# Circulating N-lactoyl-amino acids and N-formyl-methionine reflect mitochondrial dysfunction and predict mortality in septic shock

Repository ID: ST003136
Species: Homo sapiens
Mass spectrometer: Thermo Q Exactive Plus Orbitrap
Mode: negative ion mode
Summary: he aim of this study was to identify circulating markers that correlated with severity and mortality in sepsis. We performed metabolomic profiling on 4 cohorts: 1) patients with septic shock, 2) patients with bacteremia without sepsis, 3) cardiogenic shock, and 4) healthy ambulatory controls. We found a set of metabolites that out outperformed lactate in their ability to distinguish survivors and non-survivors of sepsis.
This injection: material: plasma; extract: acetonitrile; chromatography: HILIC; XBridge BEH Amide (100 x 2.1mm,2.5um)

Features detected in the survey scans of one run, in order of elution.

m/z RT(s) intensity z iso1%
571.040 288 3.0e5 - -
239.991 288 1.8e5 - -
608.049 288 1.6e5 - -
410.148 288 1.4e5 - -
575.034 288 1.1e5 - -
400.122 288 9.8e4 - -
331.071 288 9.0e4 - -
90.010 288 8.0e4 - -
122.025 288 7.1e4 - -
82.954 289 6.9e5 - -
165.023 289 3.0e5 - -
84.951 289 2.7e5 - -
573.036 289 2.6e5 - -
736.131 289 1.9e5 - -
236.060 289 1.8e5 - -
194.906 289 1.0e5 - -
351.111 289 8.3e4 - -
244.094 289 7.9e4 - -
88.988 289 7.3e4 - -
378.073 289 7.0e4 - -
509.127 290 8.3e5 1 22
531.110 290 6.6e5 1 19
189.088 290 4.7e5 - -
348.070 290 3.7e5 - -
152.996 290 3.3e5 - -
150.056 290 3.0e5 - -
339.092 290 3.0e5 - -
379.069 290 2.5e5 1 26
187.036 290 2.4e5 - -
365.089 290 2.0e5 - -
483.148 290 1.9e5 - -
181.952 290 1.8e5 - -
278.981 290 1.5e5 - -
333.057 290 1.0e5 - -
192.023 290 9.5e4 - -
218.031 290 8.8e4 - -
332.080 290 7.1e4 - -
202.072 290 5.7e4 - -
130.051 291 8.3e5 - -
473.085 291 8.0e5 - -
514.137 291 7.8e5 1 21
329.029 291 7.2e5 - -
296.135 291 5.5e5 - -
198.075 291 4.9e5 - -
506.151 291 4.4e5 - -
204.088 291 4.1e5 - -
134.028 291 2.7e5 - -
188.093 291 2.7e5 - -
124.002 291 2.6e5 - -
156.053 291 2.3e5 - -
513.141 291 2.0e5 - -
476.025 291 1.7e5 - -
200.969 291 1.5e5 - -
350.078 291 1.4e5 - -
389.084 291 1.4e5 - -
200.986 291 9.6e4 - -
136.007 291 9.5e4 - -
167.021 291 7.6e4 - -
112.937 291 6.7e4 - -
343.995 291 6.3e4 - -
80.965 291 6.1e4 - -
132.868 291 5.2e4 - -
94.005 291 4.9e4 - -
351.074 293 4.8e5 1 17
117.069 293 3.1e5 - -
291.109 293 3.0e5 - -
381.067 293 2.7e5 - -
305.088 293 2.5e5 - -
215.104 293 2.0e5 - -
455.132 293 8.2e4 - -
197.032 293 6.9e4 - -
342.098 293 6.3e4 - -
132.020 293 5.0e4 - -
83.025 294 1.2e6 - -
79.957 294 1.0e6 - -
74.025 294 6.6e5 - -
499.052 294 6.0e5 - -
227.961 294 5.8e5 - -
307.047 294 5.3e5 - -
521.033 294 4.5e5 - -
134.895 294 3.9e5 - -
257.078 294 3.5e5 - -
377.097 294 3.1e5 - -
275.032 294 2.9e5 - -
418.001 294 2.9e5 - -
104.036 294 2.8e5 - -
337.095 294 2.4e5 - -
129.032 294 2.4e5 - -
543.015 294 2.4e5 - -
319.072 294 2.2e5 - -
345.097 294 2.0e5 - -
84.046 294 2.0e5 - -
146.040 294 1.7e5 - -
176.002 294 1.4e5 - -
245.971 294 1.2e5 - -
136.892 294 1.2e5 - -
226.083 294 1.2e5 - -
349.125 294 1.2e5 - -
396.019 294 1.0e5 - -
285.095 294 7.4e4 - -
316.045 294 5.7e4 - -
281.067 295 7.0e5 - -
174.077 295 4.0e5 - -
88.041 295 3.5e5 - -
286.978 295 2.1e5 - -
229.083 295 1.4e5 - -
150.017 295 5.9e4 - -
185.057 296 4.9e5 - -
124.002 296 4.5e5 - -
369.121 296 1.6e5 - -
164.000 296 9.1e4 - -
364.093 296 8.6e4 - -
142.998 296 6.8e4 - -
353.007 296 6.4e4 - -
334.095 297 1.2e6 1 12
529.193 297 8.4e5 1 30
112.040 297 4.1e5 - -
333.099 297 3.3e5 - -
452.138 297 2.7e5 - -
169.062 297 2.6e5 - -
260.059 297 2.6e5 - -
105.047 297 1.7e5 - -
334.082 297 1.6e5 - -
298.160 297 1.6e5 - -
356.120 297 1.4e5 - -
192.034 297 1.1e5 - -
290.088 297 1.1e5 - -
181.966 297 8.6e4 - -
292.073 298 6.5e5 - -
219.032 298 6.2e5 - -
301.057 298 3.1e5 - -
158.119 298 3.1e5 - -
100.041 298 1.5e5 - -
202.109 298 1.5e5 - -
105.038 298 1.3e5 - -
123.056 298 4.8e4 - -
326.109 300 1.1e6 1 13
247.094 300 9.9e5 1 9
299.089 300 7.1e5 - -
230.115 300 1.7e5 - -
195.013 300 1.4e5 - -
98.025 301 1.3e6 - -
128.072 301 1.2e6 - -
158.046 301 1.0e6 - -
264.088 301 9.0e5 - -
206.010 301 8.0e5 - -
346.145 301 7.1e5 - -
332.130 301 5.1e5 - -
124.002 301 4.5e5 - -
245.043 301 4.0e5 - -
221.066 301 2.7e5 - -
442.193 301 1.5e5 - -
247.041 301 1.4e5 - -
242.052 302 1.2e6 - -
172.098 302 1.1e6 - -
352.162 302 5.4e5 - -
231.099 302 4.2e5 - -
264.035 302 3.6e5 - -
383.132 302 3.5e5 - -
133.014 302 2.8e5 - -
205.072 302 2.8e5 - -
245.114 302 2.3e5 - -
347.129 302 2.3e5 - -
78.986 302 2.1e5 - -
357.104 302 2.1e5 - -
343.088 302 1.9e5 - -
288.014 302 1.5e5 - -
220.029 302 1.2e5 - -
146.082 303 1.3e6 - -
280.086 303 1.2e6 1 14
125.007 303 9.0e5 - -
366.151 303 8.3e5 - -
282.135 303 7.8e5 - -
207.051 303 7.1e5 - -
211.039 303 6.9e5 - -
187.036 303 6.6e5 - -
355.136 303 6.4e5 - -
217.048 303 5.4e5 - -
248.072 303 5.0e5 - -
341.109 303 4.8e5 - -
125.004 303 4.7e5 - -
326.146 303 4.5e5 - -
462.198 303 4.1e5 - -
142.015 303 4.0e5 - -
236.060 303 3.8e5 - -
353.120 303 3.7e5 - -
299.136 303 3.4e5 - -
195.033 303 3.3e5 - -
243.062 303 2.9e5 - -
346.115 303 2.2e5 - -
332.166 303 2.2e5 - -
243.124 303 2.1e5 - -
201.088 303 2.0e5 - -
358.182 303 1.9e5 - -
99.020 303 1.7e5 - -
156.067 303 1.3e5 - -
357.161 304 1.1e6 - -
91.031 304 1.0e6 - -
201.113 304 8.3e5 - -
310.114 304 7.7e5 - -
222.047 304 6.6e5 - -
275.108 304 6.1e5 - -
122.045 304 6.0e5 - -
176.056 304 5.0e5 - -
272.098 304 4.5e5 - -
370.181 304 4.4e5 - -
296.135 304 4.1e5 - -
118.015 304 3.9e5 - -
185.066 304 3.9e5 - -
292.140 304 3.3e5 - -
120.057 304 3.1e5 - -
84.009 304 2.4e5 - -
302.155 304 2.3e5 - -
278.118 304 2.3e5 - -
219.046 304 2.2e5 - -
506.151 304 2.1e5 - -
316.134 304 2.0e5 - -
169.026 304 2.0e5 - -
359.140 304 1.8e5 - -
254.053 304 1.8e5 - -
141.067 304 1.3e5 - -
116.929 305 1.2e6 - -
318.114 305 1.2e6 1 36
269.088 305 1.2e6 1 27
253.057 305 1.0e6 - -
75.000 305 9.2e5 - -
115.040 305 9.1e5 - -
364.161 305 7.5e5 1 23
313.115 305 6.2e5 - -
432.187 305 6.1e5 - -
271.067 305 4.9e5 - -
259.077 305 4.7e5 - -
91.029 305 4.4e5 - -
378.150 305 4.2e5 - -
143.024 305 3.8e5 - -
201.038 305 3.1e5 - -
185.083 305 2.9e5 - -
264.073 305 2.8e5 - -
401.697 305 2.7e5 - -
96.018 305 2.5e5 - -
277.087 305 2.0e5 - -
401.076 305 2.0e5 - -
159.030 305 1.9e5 - -
327.101 305 1.6e5 - -
209.067 305 1.5e5 - -
125.053 305 1.5e5 - -
189.077 305 1.0e5 - -
145.062 307 1.3e6 - -
162.041 307 1.2e6 - -
325.125 307 1.0e6 - -
99.009 307 8.9e5 - -
266.070 307 6.0e5 - -
73.021 307 6.0e5 - -
86.025 307 5.5e5 - -
485.167 307 5.1e5 - -
217.083 307 4.4e5 - -
331.146 307 4.2e5 - -
259.560 307 3.2e5 - -
172.109 307 3.1e5 - -
109.041 307 3.1e5 - -
133.027 307 3.1e5 - -
249.062 307 2.3e5 - -
352.172 307 2.2e5 - -
163.021 307 1.4e5 - -
181.009 307 9.1e4 - -
266.140 308 9.3e5 - -
222.150 308 9.0e5 - -
179.094 308 6.8e5 - -
335.129 308 6.4e5 - -
348.143 308 3.6e5 - -
127.001 308 3.3e5 - -
178.975 308 3.2e5 - -
162.023 308 3.1e5 - -
179.135 308 3.0e5 - -
128.005 308 2.1e5 - -
127.040 308 1.7e5 - -
184.991 308 1.7e5 - -
96.009 308 1.5e5 - -
329.109 309 1.2e6 - -
317.130 309 9.4e5 - -
343.125 309 8.4e5 - -
88.041 309 6.5e5 - -
197.082 309 5.2e5 - -
76.040 309 5.1e5 - -
349.145 309 3.9e5 - -
110.045 309 3.8e5 - -
382.183 309 3.7e5 - -
94.039 309 3.0e5 - -
227.079 309 2.7e5 - -
104.062 309 2.4e5 - -
256.050 309 2.1e5 - -
407.096 309 1.8e5 - -
166.062 310 1.3e6 - -
244.094 310 1.2e6 - -
183.070 310 1.1e6 - -
75.000 310 1.1e6 - -
99.009 310 1.1e6 - -
104.035 310 8.3e5 - -
153.017 310 8.0e5 - -
310.098 310 8.0e5 - -
225.062 310 7.7e5 - -
122.045 310 7.6e5 - -
148.052 310 6.5e5 - -
99.046 310 6.3e5 - -
107.035 310 5.7e5 - -
112.017 310 5.5e5 - -
102.046 310 5.2e5 - -
364.137 310 5.2e5 - -
231.082 310 4.2e5 - -
243.124 310 4.0e5 - -
547.169 310 3.6e5 - -
370.156 310 3.3e5 - -
77.016 310 3.3e5 - -
111.009 310 3.2e5 - -
159.077 310 3.0e5 - -
320.110 310 3.0e5 - -
152.056 310 2.7e5 - -
86.052 310 2.6e5 - -
388.203 310 2.2e5 - -
169.070 310 2.1e5 - -
204.051 310 2.1e5 - -
303.072 311 1.1e6 - -
368.049 311 1.0e6 - -
97.030 311 1.0e6 - -
431.162 311 7.6e5 - -
434.021 311 4.7e5 - -
282.084 311 4.4e5 - -
91.004 311 3.2e5 - -
81.035 311 3.0e5 - -
153.059 311 2.1e5 - -
183.061 311 2.0e5 - -
237.091 311 1.9e5 - -
378.073 311 1.1e5 - -
215.068 312 1.0e6 - -
242.078 312 9.2e5 - -
553.189 312 5.0e5 - -
261.059 312 4.4e5 - -
87.045 312 4.4e5 - -
135.019 312 4.2e5 - -
282.120 312 4.1e5 - -
156.027 312 3.3e5 - -
305.088 312 3.0e5 - -
375.130 312 2.6e5 - -
559.209 312 2.5e5 - -
193.035 312 2.3e5 - -
179.029 312 1.8e5 - -
144.067 312 1.7e5 - -
552.192 312 1.6e5 - -
292.086 314 8.7e5 - -
253.093 314 6.0e5 - -
307.067 314 5.9e5 - -
117.032 314 3.6e5 - -
303.113 314 2.6e5 - -
305.023 314 2.3e5 - -
127.051 314 2.0e5 - -
267.079 314 1.8e5 - -
230.103 314 1.7e5 - -
248.973 314 1.7e5 - -
161.009 314 1.5e5 - -
275.054 315 5.8e5 - -
342.121 315 4.3e5 - -
159.041 315 2.7e5 - -
126.020 315 1.2e5 - -
365.073 316 1.2e6 - -
319.067 316 1.0e6 - -
411.127 316 8.7e5 - -
207.956 316 7.0e5 - -
284.145 316 6.5e5 - -
172.025 316 4.9e5 - -
379.069 316 4.1e5 - -
267.110 316 4.0e5 - -
225.088 316 3.8e5 - -
158.082 316 2.6e5 - -
265.093 316 2.3e5 - -
189.041 316 2.3e5 - -
372.042 316 1.6e5 - -
385.089 316 1.6e5 - -
117.929 316 1.4e5 - -
267.072 316 1.4e5 - -
123.902 316 1.3e5 - -
112.999 316 1.2e5 - -
242.067 316 9.9e4 - -
171.103 316 9.8e4 - -
361.125 317 1.2e6 - -
124.015 317 7.7e5 - -
187.098 317 2.8e5 - -
96.960 317 2.4e5 - -
334.041 317 2.0e5 - -
283.264 317 1.0e5 - -
92.975 317 8.0e4 - -
223.046 318 9.3e5 - -
215.010 318 1.2e5 - -
150.056 318 8.0e4 - -
126.905 318 6.1e4 - -
377.059 319 3.7e5 - -
239.004 319 3.6e5 - -
209.030 319 2.6e5 - -
234.008 319 2.3e5 - -
263.077 319 2.0e5 - -
266.070 319 1.6e5 - -
